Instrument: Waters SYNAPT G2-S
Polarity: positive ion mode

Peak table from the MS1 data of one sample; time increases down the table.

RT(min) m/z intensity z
7.58 953.436 1.4e4 -
7.58 841.561 1.3e4 -
7.58 1021.394 1.2e4 -
7.58 953.368 1.2e4 -
7.58 841.621 1.2e4 -
7.58 894.159 1.1e4 -
7.58 794.641 1.1e4 -
7.58 953.303 1.0e4 3
7.58 893.780 1.0e4 2
7.58 894.096 9.9e3 -
7.58 1021.537 9.7e3 -
7.58 953.702 9.6e3 -
7.58 752.924 9.3e3 -
7.58 753.029 9.0e3 -
7.58 1021.682 9.0e3 -
7.58 893.723 8.9e3 2
7.58 953.235 8.3e3 3
7.58 1100.196 7.9e3 -
7.58 1021.466 7.4e3 -
7.58 793.747 7.2e3 -
7.58 953.837 6.8e3 -
7.58 1099.964 6.7e3 -
7.58 793.697 6.5e3 -
7.58 953.767 6.4e3 -
7.58 793.864 6.2e3 -
7.58 840.384 6.1e3 -
7.58 841.680 6.1e3 -
7.58 1100.040 5.8e3 -
7.58 893.662 5.7e3 -
7.58 841.147 5.7e3 -
7.58 1099.883 5.6e3 -
7.58 793.806 5.6e3 -
7.58 752.816 5.1e3 -
7.58 840.270 4.9e3 -
7.58 1021.823 4.8e3 -
7.58 1191.460 4.7e3 -
7.58 795.031 4.7e3 -
7.58 953.168 4.4e3 -
7.58 752.028 4.4e3 -
7.58 1191.544 4.0e3 -
7.58 1021.179 3.8e3 -
7.58 752.715 3.6e3 -
7.58 714.479 3.5e3 -
7.58 715.430 3.4e3 -
7.58 752.189 3.2e3 -
7.58 715.280 3.1e3 -
7.58 1021.895 2.7e3 -
7.64 841.504 2.0e4 -
7.64 893.971 1.6e4 -
7.64 841.443 1.3e4 -
7.64 752.872 9.4e3 -
7.64 794.756 9.1e3 -
7.64 841.207 8.6e3 -
7.64 794.530 7.4e3 3
7.64 1099.805 5.6e3 -
7.64 753.082 5.5e3 -
7.64 841.738 5.2e3 -
7.64 751.974 5.0e3 -
7.64 841.797 5.0e3 -
7.64 840.498 4.8e3 -
7.64 840.323 4.8e3 -
7.64 753.140 4.7e3 -
7.64 751.870 4.5e3 -
7.64 752.766 4.0e3 -
7.64 1099.731 3.8e3 -
7.64 751.136 3.3e3 -
7.64 892.968 3.2e3 -
7.64 841.853 3.1e3 -
7.64 953.105 3.1e3 -
7.64 715.329 2.9e3 -
7.67 794.808 1.0e4 -
7.67 793.583 5.0e3 3
7.67 1100.113 4.6e3 -
7.67 753.238 4.5e3 -
7.67 753.187 3.6e3 -
7.67 897.466 3.4e3 -
7.67 752.086 3.3e3 -
7.71 794.982 6.6e3 -
7.71 793.639 5.2e3 -
7.71 841.088 4.5e3 -
7.75 840.148 3.3e3 -
8.04 841.687 3.1e3 -
8.40 953.573 5.5e3 -
8.40 794.754 4.2e3 -
8.44 953.365 4.5e3 -
8.52 841.266 4.4e3 -
8.56 841.324 5.8e3 -
8.74 953.636 4.1e3 -
8.77 1021.757 3.4e3 -
8.77 794.862 3.1e3 -
8.81 893.781 5.5e3 -
8.81 1021.319 3.6e3 -
8.81 1021.677 2.6e3 -
8.87 894.160 4.7e3 -
8.87 953.768 3.5e3 -
8.87 840.505 3.0e3 -
8.91 894.034 6.5e3 -
8.99 893.908 7.1e3 -
9.03 1021.612 3.6e3 -
9.09 893.844 6.0e3 -
9.09 841.619 4.2e3 -
9.13 794.807 4.8e3 -
9.16 953.568 4.4e3 -
9.16 894.225 3.1e3 -
9.20 794.529 4.6e3 -
9.20 864.825 2.7e3 -
9.28 953.368 5.1e3 -
9.28 953.303 3.7e3 3
9.37 1021.539 5.2e3 -
9.37 841.206 4.8e3 -
9.37 794.815 4.6e3 -
9.37 953.702 4.4e3 -
9.41 1021.383 3.0e3 -
9.45 841.270 3.6e3 -
9.45 1021.683 2.8e3 -
9.48 841.386 5.5e3 -
9.52 953.235 3.3e3 -
9.69 894.407 2.7e3 -
9.72 794.750 2.8e3 -
10.33 96.961 1.4e3 -
10.43 953.572 1.7e3 -
10.77 332.330 8.3e3 1
10.77 209.189 9.7e2 -
10.81 402.357 2.1e3 -
10.95 898.626 7.3e2 -
11.01 326.377 1.9e3 -
11.01 149.059 1.4e3 -
11.01 416.264 1.4e3 -
11.01 186.185 9.9e2 -
11.05 337.103 3.9e3 -
11.05 551.191 1.0e3 -
11.05 841.287 8.3e2 -
11.05 115.964 7.9e2 -
11.17 839.284 4.5e3 1
11.17 823.313 4.3e3 1
11.17 515.240 1.5e3 -
11.17 818.356 1.2e3 -
11.24 360.361 3.1e3 -
11.27 141.983 1.7e3 -
11.27 430.388 1.5e3 -
11.27 415.022 1.1e3 -
11.42 513.237 1.8e4 1
11.46 415.261 5.5e3 -
11.46 535.219 2.4e3 1
11.49 327.077 3.7e3 1
11.49 243.883 9.9e2 -
11.49 496.232 9.7e2 -
11.55 583.322 1.4e3 -
11.58 341.303 1.8e3 -
11.58 515.234 1.6e3 -
11.58 359.103 1.2e3 -
11.61 261.126 1.4e3 -
11.61 275.109 8.3e2 -
11.61 565.316 7.0e2 -
11.64 98.984 2.2e3 -
11.64 341.092 1.3e3 -
11.64 155.046 8.8e2 -
11.64 211.109 7.6e2 -
11.64 267.170 7.2e2 -
11.64 388.392 6.9e2 -
11.68 235.168 2.5e3 1
11.68 161.096 1.7e3 -
11.68 249.184 1.1e3 -
11.71 133.064 7.1e2 -
11.80 561.230 7.5e2 -
11.80 936.565 7.4e2 -
11.83 457.289 1.1e3 1
11.83 105.033 9.0e2 -
11.83 283.077 8.5e2 -
11.83 584.305 8.2e2 -
11.83 490.211 6.7e2 -
11.87 365.135 6.7e3 1
11.87 495.227 2.5e3 -
11.87 381.109 1.7e3 1
11.87 163.075 1.6e3 -
11.87 848.508 1.4e3 1
11.87 892.540 1.0e3 1
11.87 355.223 1.0e3 -
11.87 388.211 8.7e2 -
11.87 577.203 6.5e2 -
11.90 804.484 1.4e3 1
11.90 285.093 5.9e2 -
11.95 484.252 1.3e3 -
11.99 335.124 1.6e4 1
11.99 399.249 9.4e3 1
11.99 351.098 7.2e3 1
11.99 512.283 3.0e3 1
11.99 395.205 2.8e3 1
11.99 505.181 2.5e3 1
11.99 489.207 2.3e3 -
11.99 299.161 2.1e3 -
11.99 421.231 2.1e3 1
11.99 91.054 1.5e3 -
11.99 163.040 1.0e3 -
11.99 205.086 8.8e2 -
11.99 276.052 8.7e2 -
11.99 121.028 7.1e2 -
12.02 149.023 5.2e3 1
12.02 437.206 1.1e3 -
12.02 177.091 7.0e2 -
12.05 368.424 2.1e3 -
12.05 496.227 6.4e2 -
12.12 163.038 6.4e2 -
12.12 790.549 6.0e2 -
12.17 301.140 3.5e3 1
12.21 273.184 1.3e3 -
12.21 851.601 6.7e2 -
12.31 592.129 1.6e3 1
12.31 702.496 1.3e3 1
12.34 620.157 4.1e3 1
12.34 575.099 4.1e3 1
12.34 592.125 1.9e3 1
12.34 658.471 1.6e3 1
12.34 641.508 8.1e2 -
12.40 614.445 2.1e3 1
12.40 227.200 1.6e3 -
12.40 570.418 1.5e3 1
12.40 766.527 8.2e2 -
12.43 526.392 1.2e3 -
12.43 565.305 6.1e2 -
12.46 678.475 6.7e2 -
12.50 228.231 9.1e2 -
12.50 617.445 6.6e2 -
12.56 546.397 8.0e2 1
12.56 502.372 7.1e2 -
12.56 270.278 6.6e2 -
12.62 759.558 6.4e2 -
12.65 689.491 8.6e2 -
12.65 690.490 6.7e2 -
12.69 717.504 8.0e2 -
12.72 309.203 1.4e3 -
12.72 110.071 1.0e3 -
12.75 124.964 1.5e3 -
12.75 664.497 1.2e3 -
12.75 955.676 1.1e3 -
12.75 802.565 8.5e2 -
12.75 805.556 8.3e2 -
12.75 776.554 8.3e2 -
12.75 90.507 8.0e2 -
12.75 789.580 7.8e2 -
12.75 868.590 5.9e2 -
12.81 99.512 8.1e2 -
12.81 115.964 7.9e2 -
12.81 788.607 7.3e2 -
12.81 942.686 6.8e2 -
12.81 313.212 6.2e2 -
12.81 796.606 6.2e2 -
12.85 98.961 6.5e3 -
12.85 139.988 4.4e3 1
12.85 279.092 4.3e3 -
12.85 706.482 1.9e3 -
12.85 629.456 1.3e3 -
12.85 297.238 1.1e3 -
12.85 341.265 9.2e2 -
12.85 840.637 8.2e2 -
12.85 760.580 7.7e2 -
12.85 800.547 7.2e2 -
12.85 784.578 6.1e2 -
12.88 640.584 3.1e3 -
12.88 610.574 2.3e3 -
12.88 297.240 1.2e3 -
12.88 357.238 6.8e2 -
12.88 915.671 6.2e2 -
12.88 827.601 5.9e2 -
12.91 100.957 2.6e3 -
12.91 613.478 1.8e3 -
12.91 251.046 1.6e3 -
12.91 721.573 1.1e3 -
12.91 675.583 7.9e2 -
12.91 717.542 7.0e2 -
12.91 457.270 7.0e2 -
12.91 843.578 6.8e2 -
12.91 552.505 6.1e2 -
12.91 165.991 6.0e2 -
12.95 639.493 5.1e3 -
12.95 641.510 2.1e3 -
12.95 143.959 9.4e2 -
12.95 630.455 6.5e2 1
12.95 973.673 6.3e2 -
12.95 602.522 6.1e2 -
12.98 957.680 1.9e3 -
12.98 776.542 1.2e3 -
12.98 441.296 1.2e3 -
12.98 869.598 1.0e3 -
12.98 719.547 9.3e2 -
12.98 701.533 8.7e2 -
12.98 691.503 7.4e2 -
12.98 772.574 7.1e2 -
12.98 954.642 6.8e2 -
12.98 774.591 6.2e2 -
12.98 179.129 6.1e2 -
13.04 634.538 1.3e3 -
13.04 789.550 1.1e3 -
13.04 96.961 8.3e2 -
13.04 956.658 7.7e2 -
13.04 731.542 7.0e2 -
13.04 969.637 6.5e2 -
13.04 913.643 6.1e2 -
13.04 811.601 6.1e2 -
13.07 663.492 1.9e3 -
13.07 801.570 1.6e3 -
13.07 579.526 1.5e3 -
13.07 803.585 1.3e3 -
13.07 363.309 1.1e3 -
13.07 787.565 9.1e2 -
13.07 703.491 6.7e2 -
13.07 805.565 6.2e2 -
13.11 640.497 2.2e3 -
13.11 761.585 1.2e3 -
13.11 675.520 7.6e2 -
13.11 101.964 6.6e2 -
13.14 522.596 3.1e3 1
13.14 599.501 3.0e3 -
13.14 667.526 3.0e3 -
13.14 899.688 1.0e3 -
13.14 951.629 6.3e2 -
13.17 337.272 2.2e3 -
13.17 759.571 1.8e3 -
13.17 642.520 1.4e3 -
13.17 689.482 1.3e3 -
13.17 619.512 1.2e3 -
13.17 184.034 6.7e2 -
13.17 843.619 6.4e2 -
13.17 800.604 5.8e2 -
13.21 269.099 4.2e4 1
13.21 668.616 2.5e3 1
13.21 241.067 1.4e3 -
13.21 99.969 1.1e3 -
13.21 827.570 9.4e2 -
13.21 965.696 9.1e2 1
13.21 759.544 8.6e2 1
13.21 574.488 8.3e2 -
13.21 913.661 7.7e2 -
13.21 883.599 7.5e2 -
13.21 621.541 7.4e2 -
13.21 911.657 7.0e2 -
13.21 593.508 6.7e2 -
13.21 547.469 6.5e2 -
13.21 565.400 6.0e2 -
13.26 638.607 2.2e3 1
13.26 600.504 1.7e3 -
13.26 811.615 7.8e2 -
13.26 852.614 7.7e2 -
13.26 943.674 7.3e2 -
13.26 922.678 6.5e2 -
13.26 942.678 6.4e2 -
13.26 103.955 6.1e2 -
13.26 335.257 6.0e2 -
13.30 673.514 1.7e3 1
13.30 963.683 1.1e3 -
13.30 839.593 1.0e3 -
13.30 733.523 8.7e2 -
13.30 881.685 7.1e2 -
13.30 122.964 6.8e2 -
13.30 941.671 6.7e2 -
13.30 731.517 6.6e2 1
13.30 693.531 6.5e2 -
13.30 681.477 6.5e2 -
13.33 617.510 1.2e4 1
13.33 689.506 4.7e3 1
13.33 313.273 4.4e3 -
13.33 605.541 1.6e3 -
13.33 668.529 1.5e3 -
13.33 896.460 1.4e3 -
13.33 855.570 1.3e3 -
13.33 895.659 9.6e2 -
13.33 788.615 9.3e2 -
13.33 760.568 8.9e2 -
13.33 715.519 7.8e2 -
13.33 762.587 7.5e2 -
13.33 900.699 6.7e2 -
13.33 338.276 6.6e2 -
13.33 644.631 6.5e2 -
13.33 798.590 6.4e2 -
13.33 682.517 6.3e2 -
13.33 536.164 6.3e2 -
13.33 799.576 6.2e2 -
13.33 911.630 6.1e2 -
13.37 340.291 2.6e3 -
13.37 660.505 2.0e3 -
13.37 573.486 1.9e3 -
13.37 311.255 1.8e3 -
13.37 773.542 1.4e3 -
13.37 690.497 1.3e3 -
13.37 755.618 7.4e2 -
13.37 782.650 6.2e2 -
13.37 797.627 6.2e2 -
13.37 477.355 6.2e2 -
13.40 325.211 2.4e3 -
13.40 136.087 1.6e3 -
13.40 775.559 1.5e3 -
13.40 367.334 1.1e3 -
13.40 944.730 1.0e3 -
13.40 614.481 1.0e3 -
13.40 615.494 9.8e2 -
13.40 815.572 8.8e2 -
13.40 961.706 8.4e2 1
13.40 790.576 7.8e2 -
13.40 747.514 7.7e2 -
13.40 575.100 7.5e2 -
